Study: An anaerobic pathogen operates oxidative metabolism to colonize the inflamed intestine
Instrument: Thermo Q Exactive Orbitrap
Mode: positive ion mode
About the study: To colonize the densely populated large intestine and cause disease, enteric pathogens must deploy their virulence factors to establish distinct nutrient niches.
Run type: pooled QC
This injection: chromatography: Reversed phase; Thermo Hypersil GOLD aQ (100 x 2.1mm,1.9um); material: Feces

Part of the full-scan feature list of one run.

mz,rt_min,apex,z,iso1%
273.156,1.11,7.8e5,-,-
172.108,1.11,7.1e5,-,-
204.102,1.11,6.9e5,-,-
355.234,1.11,6.7e5,-,-
192.118,1.12,1.5e6,2,21
294.118,1.12,1.5e6,-,-
209.637,1.12,1.2e6,-,-
261.200,1.12,1.1e6,-,-
242.096,1.12,9.6e5,-,-
169.595,1.12,8.8e5,-,-
436.168,1.12,7.6e5,-,-
269.136,1.12,1.2e6,-,-
302.098,1.12,1.1e6,-,-
202.629,1.12,6.8e5,-,-
230.077,1.12,6.6e5,-,-
286.140,1.13,3.2e6,-,-
136.062,1.13,1.8e6,-,-
158.092,1.13,1.7e6,-,-
268.104,1.13,1.2e6,-,-
334.161,1.13,1.1e6,-,-
212.103,1.13,4.5e6,1,12
277.103,1.13,3.9e6,1,12
361.183,1.13,2.9e6,-,-
263.124,1.13,2.7e6,1,18
259.104,1.13,2.5e6,-,-
187.071,1.13,1.8e6,-,-
269.161,1.13,1.6e6,-,-
285.108,1.13,1.3e6,-,-
241.129,1.13,1.3e6,-,-
370.135,1.13,1.2e6,-,-
360.104,1.13,1.1e6,-,-
435.136,1.13,1.1e6,-,-
492.193,1.13,1.0e6,-,-
274.140,1.13,7.6e5,-,-
83.061,1.13,7.4e5,-,-
418.266,1.13,7.2e5,-,-
409.181,1.13,6.7e5,-,-
307.150,1.13,4.8e6,1,14
245.077,1.13,3.7e6,1,11
407.141,1.13,2.4e6,-,-
